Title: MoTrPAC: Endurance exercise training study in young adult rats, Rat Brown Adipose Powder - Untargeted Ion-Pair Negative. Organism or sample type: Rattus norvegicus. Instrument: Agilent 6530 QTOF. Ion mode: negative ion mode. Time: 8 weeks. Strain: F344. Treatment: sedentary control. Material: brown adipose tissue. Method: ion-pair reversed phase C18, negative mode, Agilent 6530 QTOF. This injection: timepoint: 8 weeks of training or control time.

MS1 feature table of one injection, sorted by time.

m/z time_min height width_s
62.988 11.80 2.6e3 12
339.301 11.84 8.8e3 8
822.134 11.84 3.3e3 6
316.921 11.89 7.2e3 45
340.305 11.89 2.4e3 8
180.990 11.90 2.6e3 10
244.986 11.92 5.5e3 9
486.876 11.94 9.9e3 36
656.831 11.95 8.0e3 33
911.764 11.95 5.7e3 30
343.260 11.95 4.0e3 8
276.991 11.95 2.1e3 7
509.190 12.00 2.0e3 10
357.312 12.02 4.6e3 6
741.809 12.04 7.6e3 31
401.899 12.04 7.2e3 38
826.787 12.04 6.4e3 32
996.741 12.04 4.8e3 30
1081.719 12.04 4.4e3 27
1166.697 12.04 3.2e3 26
880.173 12.04 2.4e3 7
571.854 12.05 9.0e3 33
432.272 12.10 7.8e3 7
141.017 12.10 3.3e3 13
1075.701 12.10 2.7e3 5
990.723 12.10 2.5e3 7
1160.681 12.10 2.4e3 5
387.025 12.10 2.0e3 29
381.010 12.12 8.1e3 7
463.015 12.12 4.6e3 10
465.987 12.12 3.3e3 9
143.992 12.12 3.2e3 8
984.707 12.12 2.6e3 21
299.007 12.14 8.3e3 12
310.905 12.14 5.5e3 20
383.985 12.14 4.9e3 10
301.981 12.14 4.3e3 11
644.091 12.14 2.5e3 21
459.972 12.14 2.1e3 8
222.953 12.15 6.8e3 10
374.993 12.15 6.7e3 8
377.968 12.15 5.0e3 6
456.999 12.15 3.7e3 6
474.843 12.15 3.7e3 9
380.942 12.15 3.1e3 7
219.978 12.17 9.4e3 12
729.775 12.17 3.7e3 13
559.820 12.17 3.5e3 11
858.132 12.17 3.3e3 7
539.002 12.17 2.3e3 7
430.329 12.17 2.2e3 9
723.052 12.17 2.0e3 6
644.798 12.19 3.7e3 14
814.753 12.19 3.3e3 15
389.865 12.19 2.0e3 8
243.900 12.20 2.3e3 24
899.730 12.22 2.5e3 18
395.883 12.24 7.6e3 20
565.838 12.25 5.1e3 33
480.860 12.25 4.2e3 35
389.241 12.25 3.4e3 10
723.132 12.25 2.6e3 6
424.052 12.25 2.5e3 6
119.036 12.27 2.1e3 7
650.815 12.29 5.3e3 39
430.329 12.29 4.3e3 6
427.355 12.30 2.7e3 6
386.230 12.32 2.0e3 7
276.992 12.34 2.4e3 6
735.793 12.35 5.1e3 49
990.724 12.35 3.4e3 11
1069.684 12.35 2.1e3 21
210.150 12.37 5.8e3 6
408.056 12.37 5.6e3 6
410.053 12.37 2.4e3 7
905.747 12.39 4.5e3 36
820.770 12.39 4.2e3 43
1075.702 12.39 2.9e3 12
311.123 12.39 2.1e3 6
748.155 12.45 2.3e3 7
414.261 12.47 9.2e3 6
850.166 12.47 6.1e3 7
924.128 12.47 3.5e3 7
1009.104 12.47 3.2e3 6
833.133 12.47 2.3e3 6
1003.086 12.47 2.2e3 6
918.110 12.47 2.1e3 6
1094.084 12.49 3.3e3 6
1179.059 12.49 2.1e3 6
481.019 12.50 2.1e3 11
230.987 12.55 2.1e3 8
563.029 12.57 2.5e3 15
467.023 12.57 2.3e3 8
294.985 12.59 3.0e3 8
1160.679 12.59 2.2e3 60
509.030 12.59 2.2e3 16
513.025 12.64 3.7e3 29
451.029 12.64 2.6e3 11
433.023 12.64 2.6e3 7
512.270 12.65 5.5e3 5
483.025 12.65 2.1e3 11
435.009 12.65 2.1e3 21
454.052 12.67 2.8e3 6
575.026 12.67 2.4e3 10
484.375 12.69 2.7e3 6
115.921 12.70 3.3e3 109
457.024 12.70 2.9e3 7
549.022 12.70 2.7e3 15
391.006 12.70 2.4e3 22
565.033 12.70 2.4e3 22
571.043 12.70 2.4e3 8
533.026 12.70 2.1e3 17
473.023 12.70 2.1e3 19
543.025 12.72 2.7e3 21
525.282 12.72 2.3e3 4
453.016 12.72 2.2e3 17
601.030 12.72 2.2e3 23
419.016 12.72 2.0e3 8
595.024 12.74 3.2e3 10
559.037 12.74 3.0e3 22
563.022 12.74 2.9e3 13
479.023 12.74 2.7e3 23
541.039 12.74 2.5e3 4
387.019 12.74 2.3e3 14
525.031 12.74 2.1e3 11
461.018 12.74 2.1e3 9
495.029 12.75 2.8e3 40
497.024 12.75 2.8e3 25
381.009 12.75 2.4e3 19
481.017 12.77 2.3e3 11
509.025 12.77 2.3e3 13
615.034 12.77 2.2e3 15
557.037 12.77 2.1e3 21
329.192 12.77 2.1e3 4
373.010 12.77 2.1e3 45
495.025 12.79 2.4e3 8
613.026 12.80 2.5e3 17
667.029 12.82 2.0e3 8
465.021 12.84 3.4e3 21
621.034 12.84 2.3e3 14
477.027 12.84 2.2e3 30
864.181 12.85 7.1e3 6
437.024 12.85 3.3e3 19
493.026 12.85 2.7e3 26
503.027 12.85 2.7e3 35
587.035 12.85 2.7e3 31
886.161 12.85 2.7e3 6
599.028 12.85 2.6e3 19
445.021 12.85 2.2e3 13
529.030 12.87 2.9e3 23
549.031 12.87 2.7e3 6
535.028 12.87 2.7e3 16
363.007 12.87 2.2e3 23
657.040 12.87 2.0e3 4
423.010 12.89 3.0e3 50
687.040 12.89 2.3e3 6
623.038 12.90 2.6e3 23
445.013 12.90 2.3e3 8
473.015 12.92 3.2e3 8
509.031 12.92 2.6e3 16
419.012 12.92 2.1e3 7
549.020 12.94 3.8e3 11
525.026 12.94 3.6e3 15
571.039 12.94 2.9e3 11
483.026 12.94 2.8e3 13
435.013 12.94 2.8e3 44
451.018 12.94 2.6e3 14
413.008 12.94 2.2e3 15
541.033 12.95 3.4e3 13
463.014 12.95 3.1e3 26
507.025 12.95 3.1e3 46
553.028 12.95 2.6e3 17
429.017 12.95 2.3e3 12
646.032 12.95 2.1e3 7
521.029 12.97 2.9e3 23
647.042 12.97 2.5e3 12
543.031 12.99 3.7e3 22
527.029 12.99 3.6e3 52
513.029 12.99 3.5e3 9
461.017 12.99 2.8e3 25
777.046 12.99 2.2e3 11
387.023 12.99 2.2e3 6
539.031 13.00 3.6e3 23
495.022 13.00 3.3e3 26
428.277 13.00 2.9e3 8
938.141 13.00 2.7e3 4
743.034 13.00 2.6e3 14
558.329 13.02 5.8e3 5
487.021 13.02 5.7e3 45
609.038 13.02 3.4e3 29
525.032 13.02 3.2e3 9
389.007 13.02 3.0e3 17
555.353 13.02 2.9e3 5
683.041 13.02 2.5e3 22
439.016 13.02 2.5e3 10
1023.116 13.02 2.2e3 7
383.010 13.02 2.1e3 16
509.020 13.04 3.8e3 26
459.012 13.04 2.9e3 10
443.014 13.04 2.5e3 30
356.999 13.04 2.3e3 33
375.005 13.04 2.0e3 9
501.023 13.05 4.0e3 42
531.025 13.07 4.3e3 40
547.025 13.07 4.1e3 63
555.030 13.07 3.9e3 26
441.006 13.07 3.7e3 41
483.010 13.07 3.4e3 7
491.020 13.07 3.4e3 11
497.020 13.09 4.2e3 35
469.026 13.09 4.0e3 33
545.030 13.09 3.9e3 48
553.032 13.09 3.3e3 17
447.021 13.09 3.3e3 47
571.031 13.09 3.0e3 16
343.261 13.09 2.4e3 8
542.333 13.09 2.2e3 4
833.038 13.09 2.2e3 17
536.012 13.09 2.2e3 7
143.108 13.10 6.2e3 4
473.010 13.10 4.3e3 35
499.021 13.10 3.9e3 47
485.014 13.10 3.8e3 57
503.016 13.10 3.6e3 43
591.037 13.10 3.5e3 27
437.017 13.10 3.0e3 21
419.008 13.10 2.4e3 11
793.042 13.10 2.4e3 16
903.048 13.10 2.0e3 14
551.028 13.12 6.0e3 39
563.028 13.12 4.8e3 51
385.271 13.12 4.6e3 7
605.030 13.12 4.1e3 30
493.022 13.12 3.8e3 18
401.338 13.12 3.4e3 9
467.016 13.12 3.4e3 31
453.012 13.12 3.0e3 19
439.010 13.12 2.6e3 24
407.008 13.12 2.3e3 22
417.006 13.12 2.3e3 30
363.004 13.12 2.1e3 22
413.011 13.12 2.0e3 11
251.096 13.14 7.8e3 5
801.037 13.14 3.9e3 16
477.022 13.14 2.9e3 12
537.021 13.15 5.3e3 49
577.032 13.15 4.5e3 44
573.030 13.15 3.8e3 36
707.033 13.15 3.2e3 17
471.010 13.15 3.0e3 12
819.038 13.15 2.6e3 15
401.008 13.15 2.5e3 21
570.030 13.15 2.2e3 17
652.045 13.15 2.1e3 18
513.024 13.17 4.0e3 11
517.023 13.17 3.8e3 27
585.036 13.17 3.7e3 26
465.014 13.17 3.7e3 40
597.038 13.17 3.7e3 19
525.026 13.17 3.6e3 16
516.021 13.17 2.6e3 31
381.003 13.17 2.5e3 37
839.043 13.17 2.3e3 10
431.016 13.17 2.2e3 15
236.106 13.17 2.0e3 4
565.033 13.19 5.3e3 25
378.154 13.19 5.1e3 5
455.016 13.19 4.1e3 43
523.019 13.19 4.0e3 18
557.029 13.19 3.6e3 56
603.033 13.19 3.3e3 24
855.044 13.19 3.1e3 12
795.035 13.19 2.9e3 10
640.048 13.19 2.7e3 12
375.180 13.19 2.4e3 4
528.032 13.19 2.4e3 19
413.002 13.19 2.3e3 29
548.029 13.19 2.1e3 8
483.015 13.20 3.7e3 17
477.016 13.20 3.4e3 12
451.012 13.20 3.2e3 31
433.009 13.20 3.1e3 49
648.039 13.20 2.5e3 12
853.038 13.20 2.4e3 16
427.005 13.20 2.3e3 15
897.041 13.20 2.3e3 15
445.013 13.20 2.3e3 15
550.018 13.20 2.3e3 23
559.025 13.22 3.9e3 45
521.018 13.22 2.9e3 26
755.035 13.22 2.9e3 22
592.032 13.22 2.7e3 36
421.012 13.22 2.6e3 47
638.036 13.22 2.1e3 11
429.005 13.22 2.1e3 8
561.026 13.24 4.0e3 60
545.022 13.24 4.0e3 29
543.024 13.24 3.7e3 29
815.042 13.24 3.0e3 17
827.037 13.24 2.9e3 16
630.035 13.24 2.8e3 25
602.030 13.24 2.3e3 8
670.038 13.24 2.3e3 6
688.039 13.24 2.1e3 11
564.030 13.24 2.1e3 24
549.023 13.25 4.2e3 31
511.025 13.25 3.6e3 45
457.016 13.25 2.9e3 34
851.044 13.25 2.8e3 19
847.043 13.25 2.6e3 22
692.048 13.25 2.5e3 13
580.032 13.25 2.4e3 28
538.021 13.25 2.3e3 30
893.062 13.25 2.2e3 52
534.019 13.25 2.2e3 27
899.049 13.25 2.1e3 24
505.016 13.27 5.5e3 48
583.030 13.27 5.1e3 50
535.018 13.27 3.4e3 46
491.013 13.27 3.3e3 9
857.046 13.27 2.4e3 19
568.019 13.27 2.3e3 21
739.033 13.29 3.7e3 19
855.054 13.29 3.5e3 34
622.035 13.29 2.5e3 34
620.045 13.29 2.1e3 24
623.037 13.30 5.0e3 27
533.023 13.30 4.5e3 54
607.035 13.30 4.2e3 42
527.016 13.30 3.8e3 21
453.010 13.30 3.3e3 21
455.012 13.30 3.1e3 14
425.007 13.30 2.2e3 13
720.034 13.30 2.2e3 5
738.051 13.30 2.0e3 14
519.024 13.32 5.1e3 39
581.024 13.32 4.9e3 59
569.023 13.32 4.9e3 57
575.031 13.32 4.2e3 47
599.027 13.32 4.0e3 25
685.044 13.32 3.5e3 22
616.030 13.32 3.0e3 55
566.025 13.32 2.8e3 20
875.055 13.32 2.5e3 16
626.038 13.32 2.3e3 28
401.004 13.32 2.2e3 22
730.048 13.32 2.1e3 23
309.101 13.34 3.5e3 5
491.008 13.34 3.2e3 19
475.008 13.34 2.8e3 42
578.034 13.34 2.7e3 31
606.037 13.34 2.7e3 22
877.058 13.34 2.7e3 26
656.053 13.34 2.6e3 15
887.061 13.34 2.5e3 45
650.036 13.34 2.5e3 11
601.323 13.34 2.1e3 5
590.031 13.34 2.0e3 35
515.019 13.35 3.9e3 31
539.017 13.35 3.5e3 48
553.021 13.35 3.4e3 26
837.048 13.35 3.3e3 25
598.033 13.35 3.0e3 39
525.018 13.35 2.9e3 19
493.015 13.35 2.8e3 21
867.053 13.35 2.6e3 30
471.004 13.35 2.6e3 6
584.032 13.35 2.4e3 32
597.030 13.37 4.7e3 41
609.027 13.37 4.6e3 26
507.015 13.37 2.7e3 10
686.043 13.37 2.7e3 6
628.030 13.37 2.5e3 11
532.018 13.37 2.2e3 34
748.055 13.37 2.0e3 11
579.028 13.38 4.9e3 50
508.251 13.38 4.1e3 5
517.015 13.38 3.5e3 25
530.232 13.38 3.3e3 5
489.014 13.38 2.8e3 11
873.056 13.38 2.7e3 42
658.044 13.38 2.5e3 27
556.019 13.38 2.2e3 25
901.054 13.38 2.1e3 11
647.029 13.40 4.9e3 14
595.028 13.40 4.6e3 65
635.023 13.40 4.5e3 35
565.023 13.40 4.2e3 23
813.049 13.40 3.9e3 48
817.051 13.40 3.8e3 45
603.026 13.40 3.8e3 19
495.013 13.40 3.5e3 34
843.056 13.40 3.4e3 35
634.031 13.40 3.4e3 37
672.045 13.40 3.0e3 46
863.051 13.40 2.8e3 29
885.065 13.40 2.6e3 34
606.031 13.40 2.4e3 5
518.010 13.40 2.4e3 17
638.043 13.40 2.2e3 13
